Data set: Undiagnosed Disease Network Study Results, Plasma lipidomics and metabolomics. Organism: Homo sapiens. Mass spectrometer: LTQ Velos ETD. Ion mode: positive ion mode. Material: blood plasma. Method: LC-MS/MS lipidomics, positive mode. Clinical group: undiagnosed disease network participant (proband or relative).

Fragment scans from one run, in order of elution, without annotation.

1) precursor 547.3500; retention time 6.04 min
(94.1227,0.24)
(102.0544,0.26)
(159.0386,0.30)
(262.0316,0.36)
(284.8709,1.00)
(306.8450,0.31)
(307.2618,0.31)
(507.8175,0.29)
(512.0023,0.32)

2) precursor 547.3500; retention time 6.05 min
(284.8165,0.13)
(411.1396,0.14)
(427.4113,0.15)
(448.8095,0.12)
(463.0882,0.11)
(486.2065,0.09)
(487.1684,0.74)
(488.1259,0.10)
(501.1566,0.13)
(511.4973,0.11)
(528.7098,0.22)
(529.3664,0.72)
(530.2394,1.00)
(538.5404,0.31)

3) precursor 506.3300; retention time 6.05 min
(107.0205,0.03)
(109.9948,0.03)
(146.8766,0.03)
(184.0729,0.38)
(222.8203,0.03)
(262.0388,0.03)
(375.1711,0.06)
(376.1741,0.40)
(377.1775,0.67)
(386.1780,0.03)
(432.2368,0.33)
(433.2405,1.00)
(443.2675,0.03)
(489.3022,0.57)

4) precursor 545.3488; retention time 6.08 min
(272.9192,0.35)
(328.2148,0.23)
(357.2122,0.19)
(372.3133,0.17)
(431.4026,0.27)
(446.6818,0.47)
(471.3186,0.33)
(483.4930,0.18)
(484.1642,0.25)
(485.1670,0.22)
(513.5716,0.41)
(526.2723,0.21)
(527.3978,1.00)
(528.4197,0.34)

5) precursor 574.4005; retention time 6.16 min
(371.3108,0.10)
(481.3252,0.62)
(489.0709,0.11)
(490.2764,0.49)
(511.1505,0.15)
(515.0688,0.21)
(516.2427,0.67)
(517.2517,0.10)
(538.6605,0.14)
(539.3516,0.17)
(542.2344,0.59)
(555.5018,0.35)
(556.3115,1.00)
(557.1999,0.52)

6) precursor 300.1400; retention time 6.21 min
(139.0762,0.15)
(170.1299,0.15)
(184.0294,0.09)
(240.1772,0.26)
(253.1392,0.08)
(254.3183,0.12)
(257.2229,0.10)
(258.2982,0.32)
(264.2813,0.13)
(265.1656,0.12)
(265.9131,0.14)
(270.8346,0.08)
(282.1659,0.94)
(283.2476,1.00)

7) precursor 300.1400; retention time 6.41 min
(96.9815,0.14)
(141.1509,0.14)
(182.2152,0.10)
(199.8951,0.09)
(201.1824,0.15)
(226.1532,0.10)
(239.2059,0.10)
(240.0608,0.16)
(241.2215,0.15)
(254.0123,0.08)
(265.1107,0.14)
(282.2786,0.50)
(283.1172,1.00)
(284.0226,0.26)

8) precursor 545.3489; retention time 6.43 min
(124.9231,0.02)
(184.0180,1.00)
(185.0250,0.21)
(526.3342,0.26)
(527.3273,0.87)

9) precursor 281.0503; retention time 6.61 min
(95.0295,0.12)
(109.0808,0.12)
(111.0383,0.26)
(149.8854,0.17)
(165.1493,0.17)
(204.9706,0.18)
(206.0660,0.28)
(207.0986,0.40)
(221.1137,0.12)
(225.2523,0.20)
(240.2382,0.21)
(245.2639,0.53)
(263.2523,1.00)
(265.1004,0.17)

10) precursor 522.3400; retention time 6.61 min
(104.1068,0.03)
(184.0732,1.00)
(185.0769,0.37)
(186.0776,0.27)
(504.3362,0.03)

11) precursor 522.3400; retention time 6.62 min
(184.0207,0.77)
(185.0405,0.33)
(186.0272,0.24)
(486.4439,0.03)
(502.3702,0.04)
(503.3834,0.18)
(504.3360,1.00)

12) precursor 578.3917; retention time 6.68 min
(147.0373,0.04)
(165.1412,0.05)
(518.2320,0.09)
(519.2706,0.05)
(520.3944,1.00)
(523.4738,0.04)
(541.4478,0.04)
(542.3841,0.08)
(543.3488,0.04)
(546.3339,0.07)
(559.4789,0.44)
(560.4247,0.45)
(561.3707,0.10)
(569.6123,0.04)

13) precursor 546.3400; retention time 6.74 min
(104.1067,0.44)
(105.1100,0.13)
(184.0731,1.00)
(185.0767,0.38)
(186.0775,0.24)
(528.3339,0.09)
(546.3452,0.20)

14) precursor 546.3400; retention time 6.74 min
(184.0143,0.26)
(185.0241,0.10)
(186.0282,0.05)
(526.3746,0.03)
(527.3258,0.55)
(528.2982,1.00)
(529.3030,0.27)

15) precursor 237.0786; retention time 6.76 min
(89.0355,0.09)
(105.1208,0.25)
(109.1008,0.09)
(113.1045,0.06)
(125.1274,0.10)
(137.0905,0.07)
(165.0934,0.08)
(177.1139,0.21)
(191.1210,0.22)
(195.0532,0.39)
(201.1380,0.13)
(210.1441,0.07)
(219.0179,1.00)
(223.1797,0.13)

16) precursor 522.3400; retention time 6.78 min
(184.0405,0.23)
(185.0235,0.10)
(186.0124,0.06)
(502.3500,0.05)
(503.3132,0.25)
(504.2960,1.00)

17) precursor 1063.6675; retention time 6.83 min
(104.1067,0.65)
(105.1099,0.02)
(124.9996,0.03)
(184.0730,1.00)
(258.1095,0.03)
(483.2476,0.12)
(484.2513,0.15)
(485.2536,0.08)
(502.3291,0.08)
(520.3392,0.38)
(526.3284,0.07)
(542.3209,0.02)
(543.3251,0.04)
(544.3390,0.39)

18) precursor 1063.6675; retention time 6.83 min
(483.1099,0.05)
(484.1503,0.05)
(485.1473,0.03)
(502.2310,0.14)
(520.2283,0.77)
(526.2364,0.14)
(534.2368,0.06)
(542.2346,0.16)
(543.2471,0.26)
(544.2295,1.00)
(558.2451,0.07)
(623.3028,0.21)
(647.3129,0.22)
(1004.5506,0.02)

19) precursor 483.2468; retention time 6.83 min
(104.1068,0.38)
(105.1099,0.02)
(146.9817,0.27)
(184.0732,1.00)
(185.0769,0.06)
(258.1103,0.03)
(299.2580,0.03)
(337.2737,0.14)
(439.2217,0.03)
(464.3129,0.08)
(465.3169,0.02)
(483.2476,0.85)

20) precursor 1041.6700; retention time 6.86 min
(104.1067,0.58)
(105.1100,0.09)
(124.9996,0.04)
(184.0731,1.00)
(185.0768,0.17)
(186.0775,0.05)
(258.1095,0.03)
(502.3288,0.06)
(503.3324,0.09)
(504.3342,0.05)
(520.3395,0.31)
(521.3423,0.46)
(522.3453,0.30)

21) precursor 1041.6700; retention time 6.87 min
(502.3088,0.11)
(503.3016,0.15)
(504.2926,0.08)
(520.3306,0.71)
(521.3008,1.00)
(522.2692,0.56)
(534.2891,0.04)
(535.2914,0.06)
(536.2739,0.03)
(623.3621,0.15)
(624.3801,0.26)
(625.3862,0.20)
(982.5348,0.02)

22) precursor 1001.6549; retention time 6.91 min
(104.1067,0.59)
(124.9997,0.03)
(184.0731,1.00)
(258.1098,0.03)
(464.3128,0.09)
(482.3239,0.51)
(502.3290,0.09)
(520.3394,0.52)

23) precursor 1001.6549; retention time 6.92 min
(464.2764,0.13)
(482.2907,0.76)
(496.4003,0.05)
(502.3371,0.16)
(520.3233,1.00)
(534.3989,0.05)
(585.3713,0.24)
(623.4443,0.28)
(942.6260,0.02)

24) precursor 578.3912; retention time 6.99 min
(147.0389,0.09)
(165.0751,0.07)
(166.1927,0.03)
(211.1518,0.05)
(263.3036,0.05)
(279.2091,0.08)
(280.2300,0.04)
(355.3409,0.04)
(520.3235,1.00)
(541.5814,0.08)
(542.5452,0.07)
(559.4799,0.45)
(560.4636,0.42)
(561.3918,0.04)

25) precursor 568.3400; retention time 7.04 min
(104.1068,0.04)
(146.9818,0.70)
(184.0733,0.05)
(363.2893,0.30)
(385.2711,0.14)
(509.2635,1.00)
(568.3370,0.30)

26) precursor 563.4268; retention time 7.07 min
(247.1667,0.11)
(339.2503,1.00)
(563.4279,0.26)

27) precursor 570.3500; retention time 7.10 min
(184.0101,0.59)
(371.2043,0.10)
(509.3120,0.04)
(510.2504,0.24)
(511.2354,0.17)
(552.2969,1.00)
(553.3670,0.26)

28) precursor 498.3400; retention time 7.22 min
(104.1065,0.04)
(184.0730,1.00)
(185.0766,0.42)
(186.0774,0.31)
(480.3347,0.04)
(498.3436,0.05)

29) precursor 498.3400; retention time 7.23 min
(183.9864,0.79)
(184.9692,0.35)
(185.9664,0.25)
(478.2793,0.04)
(479.2596,0.25)
(480.2368,1.00)

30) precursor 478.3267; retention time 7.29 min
(337.2091,0.11)
(419.1851,1.00)
(420.1531,0.06)
(459.2895,0.04)
(460.2126,0.25)
